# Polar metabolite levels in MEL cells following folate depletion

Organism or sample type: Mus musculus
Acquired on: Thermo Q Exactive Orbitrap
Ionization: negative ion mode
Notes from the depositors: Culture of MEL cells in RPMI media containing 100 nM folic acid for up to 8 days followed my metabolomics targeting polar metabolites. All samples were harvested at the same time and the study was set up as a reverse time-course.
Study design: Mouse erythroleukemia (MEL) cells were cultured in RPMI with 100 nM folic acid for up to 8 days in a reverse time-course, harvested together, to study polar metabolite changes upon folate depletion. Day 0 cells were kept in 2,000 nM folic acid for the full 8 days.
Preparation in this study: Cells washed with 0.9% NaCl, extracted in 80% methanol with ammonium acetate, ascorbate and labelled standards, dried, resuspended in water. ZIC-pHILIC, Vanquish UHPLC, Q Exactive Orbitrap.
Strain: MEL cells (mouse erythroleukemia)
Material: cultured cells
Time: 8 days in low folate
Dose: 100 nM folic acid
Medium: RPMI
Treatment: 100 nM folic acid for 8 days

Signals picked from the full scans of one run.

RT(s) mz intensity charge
542 235.997 4.1e4 -
544 310.115 4.4e5 -
544 92.048 3.9e5 -
544 90.972 3.3e5 -
544 365.054 2.9e5 -
544 346.562 2.6e5 -
544 394.081 2.4e5 -
544 380.074 2.2e5 -
544 396.085 2.0e5 -
544 378.086 1.9e5 -
544 135.945 1.8e5 -
544 355.053 1.6e5 -
544 125.900 1.5e5 -
544 256.237 1.4e5 -
544 241.218 1.3e5 -
544 191.027 1.1e5 -
544 248.024 1.0e5 -
544 294.180 8.3e4 -
544 351.022 8.1e4 -
544 389.054 8.1e4 -
544 125.018 7.6e4 -
544 101.061 7.5e4 -
544 364.070 6.4e4 -
544 382.082 5.6e4 -
544 192.040 4.6e4 -
544 506.082 3.3e4 -
547 694.134 4.8e5 1
547 321.047 4.5e5 -
547 166.055 4.5e5 -
547 95.980 4.1e5 -
547 337.042 3.4e5 -
547 172.958 2.4e5 -
547 135.971 2.1e5 -
547 398.059 1.5e5 -
547 205.053 1.2e5 -
547 243.028 1.1e5 -
547 125.025 1.0e5 -
547 102.028 9.1e4 -
547 122.968 9.1e4 -
547 185.082 8.0e4 -
547 336.328 7.9e4 -
547 118.023 7.4e4 -
547 213.002 7.0e4 -
547 217.017 5.7e4 -
547 319.008 5.1e4 -
549 143.035 5.1e5 -
549 378.074 4.9e5 -
549 408.061 4.0e5 -
549 141.017 2.3e5 -
549 380.049 2.1e5 -
549 406.045 2.0e5 -
549 116.960 1.9e5 -
549 149.046 1.8e5 -
549 538.084 1.6e5 -
549 144.976 1.6e5 -
549 408.048 1.4e5 -
549 130.999 1.4e5 -
549 143.108 1.3e5 -
549 153.017 1.2e5 -
549 359.121 1.2e5 -
549 253.218 1.2e5 -
549 368.039 1.1e5 -
549 281.016 1.1e5 -
549 95.014 1.1e5 -
549 102.056 1.0e5 -
549 426.071 9.8e4 -
549 419.070 9.2e4 -
549 96.985 8.9e4 -
549 265.148 8.6e4 -
549 114.028 7.7e4 -
549 399.043 6.9e4 -
549 157.087 6.1e4 -
551 318.078 3.6e5 -
551 390.038 2.9e5 -
551 96.978 2.8e5 -
551 374.115 2.1e5 -
551 152.981 1.9e5 -
551 125.900 1.7e5 -
551 353.074 1.3e5 -
551 486.058 1.3e5 -
551 313.005 1.2e5 -
551 296.026 1.1e5 -
551 504.067 2.9e4 -
553 347.027 4.8e5 -
553 218.031 4.3e5 -
553 298.037 3.3e5 -
553 698.084 2.4e5 -
553 203.021 2.0e5 -
553 212.076 1.5e5 -
553 149.034 1.2e5 -
553 171.140 9.8e4 -
556 319.080 4.5e5 -
556 146.059 4.4e5 -
556 390.050 3.6e5 -
556 382.064 3.4e5 -
556 854.137 2.8e5 -
556 73.570 2.8e5 -
561 519.097 5.7e4 -
568 515.234 3.6e4 -
568 517.143 3.5e4 1
